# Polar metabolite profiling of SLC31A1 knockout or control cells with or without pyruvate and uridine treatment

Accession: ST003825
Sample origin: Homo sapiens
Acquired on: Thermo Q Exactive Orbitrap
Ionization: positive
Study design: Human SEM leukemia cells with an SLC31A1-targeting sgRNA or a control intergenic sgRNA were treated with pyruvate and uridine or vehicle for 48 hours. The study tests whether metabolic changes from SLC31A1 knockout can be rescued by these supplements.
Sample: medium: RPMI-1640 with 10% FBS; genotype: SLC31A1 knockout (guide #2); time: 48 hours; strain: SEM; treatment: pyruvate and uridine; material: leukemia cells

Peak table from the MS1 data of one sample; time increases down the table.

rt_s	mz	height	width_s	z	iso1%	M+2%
51	182.190	1.1e5	59	-	-	-
88	766.556	3.8e5	5	-	-	-
88	577.516	2.3e5	9	1	46	-
88	884.537	2.3e5	11	-	-	-
88	385.272	1.8e5	9	-	-	-
88	339.288	1.1e5	8	-	-	-
88	387.288	5.8e4	6	-	-	-
89	885.541	2.5e5	11	1	88	-
89	909.541	2.2e5	8	1	45	-
89	943.412	1.6e5	8	1	50	-
89	928.587	1.0e5	6	-	-	-
91	901.339	3.6e5	7	1	56	-
91	814.556	3.2e5	9	1	53	-
91	625.514	2.2e5	10	-	-	-
91	869.365	2.0e5	7	-	-	-
91	930.602	1.9e5	9	1	44	-
91	932.618	1.9e5	8	1	53	-
91	876.552	1.8e5	8	1	57	-
91	605.549	1.6e5	10	-	-	-
91	100.509	1.6e5	9	-	-	-
91	721.502	1.5e5	10	-	-	-
91	603.533	1.3e5	10	-	-	-
91	87.839	1.1e5	6	-	-	-
91	599.503	7.9e4	6	-	-	-
92	654.328	4.5e5	9	1	41	-
92	748.517	4.4e5	13	1	55	-
92	674.280	4.3e5	9	-	-	-
92	190.050	3.8e5	9	-	-	-
92	684.196	3.6e5	9	1	58	43
92	880.582	3.3e5	9	1	61	-
92	90.177	3.2e5	6	-	-	-
92	738.539	3.0e5	12	1	41	-
92	722.506	2.1e5	15	1	54	-
92	691.307	2.0e5	10	-	-	-
92	878.562	2.0e5	7	1	43	-
92	672.269	1.8e5	9	-	-	-
92	626.518	1.6e5	8	-	-	-
92	676.296	1.6e5	12	-	-	-
92	536.504	1.5e5	12	-	-	-
92	610.178	1.4e5	6	-	-	-
92	774.534	1.4e5	13	-	-	-
92	85.170	1.4e5	4	-	-	-
92	886.395	1.4e5	6	-	-	-
92	554.173	1.3e5	7	-	-	-
92	684.549	1.3e5	6	-	-	-
92	637.301	1.2e5	6	-	-	-
92	864.567	1.2e5	16	-	-	-
92	658.288	9.3e4	9	-	-	-
94	778.566	4.4e5	38	1	60	-
94	716.517	4.3e5	9	1	39	-
94	89.953	4.3e5	12	-	-	-
94	882.595	3.9e5	7	1	69	-
94	338.341	3.7e5	10	-	-	-
94	776.547	3.7e5	9	1	67	-
94	81.505	3.5e5	6	-	-	-
94	466.174	3.1e5	7	-	-	-
94	84.396	3.0e5	9	-	-	-
94	742.570	2.8e5	24	-	-	-
94	884.608	2.8e5	9	1	47	-
94	820.578	2.7e5	10	1	57	-
94	92.732	2.7e5	10	-	-	-
94	85.394	2.5e5	7	-	-	-
94	92.508	2.3e5	7	-	-	-
94	89.618	2.2e5	10	-	-	-
94	886.623	2.2e5	9	-	-	-
94	279.158	2.1e5	19	-	-	-
94	92.956	1.8e5	15	-	-	-
94	88.288	1.7e5	9	-	-	-
94	520.508	1.7e5	10	-	-	-
94	764.551	1.7e5	15	1	71	-
94	87.734	1.7e5	7	-	-	-
94	818.564	1.5e5	10	-	-	-
94	457.303	1.5e5	15	-	-	-
94	502.040	1.4e5	31	-	-	-
94	446.991	1.4e5	6	-	-	-
94	371.100	1.4e5	6	-	-	-
94	444.378	1.4e5	21	-	-	-
94	738.502	1.3e5	6	-	-	-
94	758.214	1.3e5	10	1	61	-
94	449.148	1.2e5	6	-	-	-
94	816.584	1.1e5	10	-	-	-
94	80.502	1.1e5	16	-	-	-
94	83.617	1.1e5	35	-	-	-
94	482.404	9.3e4	9	-	-	-
94	81.617	9.0e4	18	-	-	-
94	88.064	8.6e4	6	-	-	-
94	85.174	8.2e4	13	-	-	-
94	208.169	7.7e4	10	-	-	-
94	251.046	7.5e4	13	-	-	-
95	822.595	4.5e5	15	1	49	-
95	780.582	4.3e5	49	1	66	-
95	742.533	3.3e5	16	1	63	-
95	87.397	3.0e5	7	-	-	-
95	778.531	2.9e5	10	-	-	-
95	87.063	2.8e5	12	-	-	-
95	864.638	2.6e5	28	1	66	-
95	354.335	2.3e5	15	-	-	-
95	392.253	2.2e5	7	-	-	-
95	712.522	2.0e5	9	-	-	-
95	84.731	1.8e5	12	-	-	-
95	89.840	1.8e5	13	-	-	-
95	84.283	1.5e5	19	-	-	-
95	819.568	1.5e5	9	-	-	-
95	313.321	1.5e5	9	-	-	-
95	86.950	1.4e5	13	-	-	-
95	740.553	1.4e5	9	-	-	-
95	848.604	1.3e5	19	-	-	-
95	846.589	1.3e5	12	-	-	-
95	888.639	1.3e5	15	-	-	-
95	890.655	1.2e5	32	-	-	-
95	81.170	1.2e5	15	-	-	-
95	92.620	1.2e5	10	-	-	-
95	82.727	1.1e5	34	-	-	-
95	90.401	9.2e4	18	-	-	-
95	86.727	8.7e4	7	-	-	-
96	81.505	3.9e5	13	-	-	-
96	421.316	3.9e5	10	-	-	-
96	824.610	3.9e5	18	1	48	-
96	690.535	3.4e5	18	1	42	-
96	678.500	2.8e5	16	1	52	-
96	327.007	2.7e5	13	-	-	-
96	329.004	2.6e5	13	-	-	-
96	368.263	2.2e5	10	-	-	-
96	470.067	2.0e5	12	-	-	-
96	184.069	2.0e5	32	-	-	-
96	308.279	1.9e5	7	-	-	-
96	81.392	1.9e5	18	-	-	-
96	275.112	1.8e5	13	-	-	-
96	78.503	1.8e5	19	-	-	-
96	692.517	1.7e5	12	-	-	-
96	90.290	1.5e5	25	-	-	-
96	82.951	1.3e5	10	-	-	-
96	92.844	1.3e5	15	-	-	-
96	82.955	1.1e5	50	-	-	-
96	291.253	1.1e5	31	-	-	-
96	731.572	8.8e4	27	-	-	-
96	78.615	8.1e4	12	-	-	-
96	828.546	8.0e4	9	-	-	-
98	720.547	4.3e5	21	1	44	-
98	352.320	3.8e5	15	-	-	-
98	776.575	3.3e5	10	1	63	-
98	387.192	2.5e5	10	-	-	-
98	294.226	2.3e5	10	-	-	-
98	277.200	2.2e5	7	-	-	-
98	693.555	2.0e5	21	-	-	-
98	336.325	1.9e5	16	-	-	-
98	85.394	1.9e5	9	-	-	-
98	786.518	1.9e5	15	-	-	-
98	728.517	1.8e5	15	1	60	-
98	664.525	1.5e5	13	-	-	-
98	255.122	1.4e5	9	-	-	-
98	209.117	1.4e5	15	-	-	-
98	237.112	1.4e5	13	-	-	-
98	293.175	1.3e5	12	-	-	-
98	714.537	1.3e5	10	-	-	-
98	77.038	1.2e5	9	-	-	-
98	415.210	1.1e5	32	-	-	-
98	237.185	9.5e4	9	-	-	-
98	150.027	9.2e4	19	-	-	-
98	737.577	8.9e4	27	-	-	-
98	86.066	7.0e4	27	-	-	-
99	841.640	1.5e5	53	-	-	-
99	310.222	1.4e5	13	-	-	-
99	354.247	1.3e5	15	-	-	-
99	256.227	1.0e5	36	-	-	-
99	305.268	9.8e4	12	-	-	-
99	277.237	9.3e4	6	-	-	-
99	438.377	7.7e4	18	-	-	-
101	264.159	2.6e5	12	-	-	-
101	384.294	1.6e5	13	-	-	-
101	296.206	1.1e5	12	-	-	-
101	79.840	8.9e4	13	-	-	-
101	294.263	8.8e4	9	-	-	-
102	692.552	4.4e5	30	-	-	-
102	773.617	3.4e5	50	-	-	-
102	689.552	2.9e5	16	-	-	-
102	358.367	2.5e5	22	-	-	-
102	209.154	2.5e5	38	-	-	-
102	239.128	2.5e5	37	-	-	-
102	293.195	1.9e5	10	-	-	-
102	776.602	1.8e5	53	-	-	-
102	279.180	1.8e5	12	-	-	-
102	269.138	1.7e5	10	-	-	-
102	482.323	1.5e5	16	-	-	-
102	810.674	1.4e5	52	-	-	-
102	81.618	1.4e5	33	-	-	-
102	101.060	1.3e5	46	-	-	-
102	743.573	1.2e5	18	-	-	-
102	82.951	1.2e5	34	-	-	-
102	783.599	1.1e5	27	-	-	-
102	85.842	8.2e4	12	-	-	-
102	181.122	7.6e4	13	-	-	-
102	81.729	7.1e4	21	-	-	-
104	78.285	2.0e5	21	-	-	-
104	192.138	1.7e5	39	-	-	-
104	517.330	1.3e5	30	-	-	-
104	254.211	1.1e5	30	-	-	-
104	78.173	9.3e4	28	-	-	-
105	729.586	1.5e5	19	-	-	-
105	125.000	1.4e5	31	-	-	-
105	179.126	1.2e5	83	-	-	-
105	330.336	1.1e5	12	-	-	-
105	508.375	9.9e4	6	-	-	-
107	522.355	4.5e5	12	1	34	-
107	731.601	2.7e5	49	-	-	-
107	87.734	2.4e5	19	-	-	-
107	326.252	1.8e5	10	-	-	-
107	717.585	1.7e5	21	-	-	-
107	207.159	1.5e5	10	-	-	-
107	85.394	1.4e5	31	-	-	-
107	510.392	1.1e5	12	-	-	-
107	195.138	1.1e5	40	-	-	-
107	690.560	8.2e4	13	-	-	-
108	295.210	1.6e5	37	-	-	-
108	137.096	8.6e4	48	-	-	-
110	564.356	1.1e5	9	-	-	-
111	81.505	1.7e5	15	-	-	-
111	520.332	1.4e5	27	-	-	-
113	105.033	3.0e5	19	-	-	-
113	123.080	1.3e5	58	-	-	-
113	329.243	9.7e4	28	-	-	-
114	476.305	1.7e5	27	-	-	-
114	501.114	1.5e5	38	-	-	-
114	802.623	1.4e5	59	-	-	-
114	605.549	9.3e4	36	-	-	-
114	843.656	8.7e4	42	-	-	-
114	77.038	8.7e4	12	-	-	-
114	776.636	7.1e4	9	-	-	-
114	290.269	7.0e4	21	-	-	-
116	278.094	1.2e5	33	-	-	-
116	297.134	8.9e4	30	-	-	-
116	870.988	8.3e4	18	-	-	-
116	237.185	6.8e4	12	-	-	-
116	868.669	6.7e4	19	-	-	-
116	87.846	5.5e4	19	-	-	-
117	87.734	2.5e5	21	-	-	-
117	306.125	1.4e5	31	-	-	-
117	728.553	1.2e5	47	-	-	-
117	702.534	1.2e5	46	-	-	-
117	892.671	8.1e4	28	-	-	-
117	870.685	7.6e4	13	-	-	-
117	227.164	6.3e4	21	-	-	-
119	211.169	2.1e5	49	-	-	-
119	730.569	1.6e5	61	-	-	-
119	866.653	1.1e5	38	-	-	-
119	155.107	7.9e4	54	-	-	-
120	250.063	2.1e5	22	-	-	-
120	487.099	1.2e5	43	-	-	-
120	330.053	1.1e5	52	-	-	-
120	189.069	9.4e4	15	-	-	-
120	281.139	8.3e4	25	-	-	-
120	242.175	8.1e4	28	-	-	-
120	272.186	5.7e4	13	-	-	-
120	432.236	5.1e4	10	-	-	-
122	380.162	3.0e5	19	-	-	-
122	473.082	1.9e5	18	-	-	-
122	193.159	1.9e5	43	-	-	-
122	356.013	1.8e5	21	-	-	-
122	378.986	1.7e5	22	-	-	-
122	114.037	1.6e5	33	-	-	-
122	91.054	1.4e5	37	-	-	-
122	350.059	1.1e5	37	-	-	-
122	307.110	1.1e5	19	-	-	-
122	272.222	9.7e4	36	-	-	-
122	648.625	8.6e4	43	-	-	-
122	973.729	8.0e4	16	-	-	-
122	438.168	7.6e4	7	-	-	-
122	270.103	6.6e4	24	-	-	-
122	288.289	5.5e4	13	-	-	-
123	352.131	3.7e5	30	1	22	-
123	775.633	2.7e5	54	-	-	-
123	163.133	1.5e5	39	-	-	-
123	217.107	1.0e5	37	-	-	-
123	84.064	6.5e4	24	-	-	-
125	309.126	3.3e5	24	-	-	-
125	220.133	8.1e4	7	-	-	-
125	146.118	5.7e4	10	-	-	-
125	340.210	5.5e4	13	-	-	-
126	357.087	3.5e5	40	-	-	-
126	214.180	2.2e5	55	-	-	-
126	216.196	1.6e5	27	-	-	-
126	175.148	1.3e5	42	-	-	-
126	286.248	9.4e4	33	-	-	-
126	181.122	6.6e4	15	-	-	-
128	229.199	3.5e5	46	-	-	-
128	198.185	3.0e5	25	-	-	-
128	180.175	1.8e5	21	-	-	-
128	252.188	1.2e5	30	-	-	-
128	209.092	1.0e5	18	-	-	-
128	343.294	1.0e5	31	-	-	-
128	200.165	1.0e5	95	-	-	-
128	181.159	9.5e4	21	-	-	-
128	183.101	8.1e4	37	-	-	-
128	310.110	6.6e4	19	-	-	-
128	191.143	5.8e4	9	-	-	-
128	120.081	5.8e4	10	-	-	-
129	193.143	2.8e5	21	-	-	-
129	380.036	2.2e5	24	-	-	-
129	180.102	2.2e5	30	-	-	-
129	252.098	1.8e5	30	-	-	-
129	450.320	1.2e5	22	-	-	-
129	517.121	9.5e4	33	-	-	-
129	270.170	8.4e4	19	-	-	-
129	414.299	7.9e4	13	-	-	-
129	156.138	7.9e4	64	-	-	-
129	240.196	6.5e4	7	-	-	-
129	664.455	6.0e4	9	-	-	-
129	220.108	5.7e4	10	-	-	-
131	122.096	2.9e5	66	-	-	-
131	388.253	2.1e5	27	-	-	-
131	237.169	2.1e5	33	-	-	-
131	236.047	2.0e5	16	-	-	-
131	516.008	1.6e5	15	-	-	-
131	208.169	1.4e5	40	-	-	-
131	274.274	1.3e5	46	-	-	-
131	451.062	1.1e5	19	-	-	-
131	240.143	9.6e4	39	-	-	-
131	163.148	8.9e4	30	-	-	-
131	210.170	8.2e4	7	-	-	-
131	225.196	7.6e4	27	-	-	-
131	755.531	6.3e4	9	-	-	-
131	173.132	5.4e4	10	-	-	-
132	230.175	2.4e5	18	-	-	-
132	432.279	1.8e5	28	-	-	-
132	206.092	1.5e5	46	-	-	-
132	307.187	1.5e5	21	-	-	-
132	302.243	1.5e5	31	-	-	-
132	231.124	1.4e5	24	-	-	-
132	432.309	1.1e5	22	-	-	-
132	165.102	8.4e4	28	-	-	-
132	184.169	7.5e4	12	-	-	-
132	436.046	7.0e4	10	-	-	-
132	158.117	6.0e4	9	-	-	-
134	344.226	2.7e5	25	-	-	-
134	164.074	8.5e4	22	-	-	-
134	223.154	8.3e4	15	-	-	-
134	251.175	8.0e4	12	-	-	-
134	357.237	7.4e4	16	-	-	-
135	300.201	3.6e5	18	-	-	-
135	224.029	2.0e5	13	-	-	-
135	232.108	1.6e5	61	-	-	-
135	193.061	1.5e5	51	-	-	-
135	152.107	1.4e5	30	-	-	-
135	972.727	1.0e5	28	-	-	-
135	432.084	9.6e4	22	-	-	-
135	230.092	9.4e4	18	-	-	-
135	277.081	9.0e4	46	-	-	-
135	193.134	8.9e4	13	-	-	-
135	202.086	8.9e4	24	-	-	-
135	144.138	7.7e4	70	-	-	-
135	260.134	7.0e4	7	-	-	-
135	331.139	6.9e4	21	-	-	-
136	748.607	3.8e5	53	1	32	-
136	393.158	3.2e5	30	-	-	-
136	322.102	2.8e5	42	-	-	-
136	816.638	2.8e5	54	-	-	-
136	283.175	2.4e5	16	-	-	-
136	427.094	2.3e5	16	-	-	-
136	811.662	2.2e5	55	-	-	-
136	405.139	2.1e5	34	-	-	-
136	207.124	1.5e5	57	-	-	-
136	842.652	1.3e5	55	-	-	-
136	310.248	1.3e5	19	-	-	-
136	302.195	1.2e5	16	-	-	-
136	248.103	1.1e5	67	-	-	-
136	787.659	1.0e5	31	-	-	-
136	223.140	1.0e5	15	-	-	-
136	870.988	1.0e5	7	-	-	-
136	336.064	9.3e4	19	-	-	-
136	219.057	8.8e4	18	-	-	-
136	219.113	7.8e4	28	-	-	-
136	136.076	7.6e4	39	-	-	-
138	256.175	4.0e5	22	-	-	-
138	178.097	3.1e5	34	-	-	-
138	198.149	3.0e5	16	-	-	-
138	196.097	2.5e5	31	-	-	-
138	409.030	2.4e5	15	-	-	-
138	369.037	2.4e5	13	-	-	-
138	528.180	2.3e5	9	-	-	-
138	215.139	2.3e5	13	-	-	-
138	338.097	2.1e5	31	-	-	-
138	133.076	2.1e5	19	-	-	-
138	446.991	2.1e5	10	-	-	-
138	400.242	2.0e5	19	-	-	-
138	365.007	1.9e5	10	-	-	-
138	174.149	1.7e5	24	-	-	-
138	220.072	1.6e5	16	-	-	-
138	367.004	1.6e5	10	-	-	-
138	818.634	1.5e5	18	-	-	-
138	355.171	1.3e5	28	-	-	-
138	403.123	1.2e5	37	-	-	-
138	462.966	1.1e5	10	-	-	-
138	216.159	9.9e4	12	-	-	-
138	181.086	9.7e4	27	-	-	-
138	353.115	9.5e4	6	-	-	-
138	156.081	9.2e4	19	-	-	-
138	785.644	9.1e4	51	-	-	-
138	250.107	8.2e4	12	-	-	-
138	350.079	7.4e4	6	-	-	-
138	377.042	6.4e4	22	-	-	-
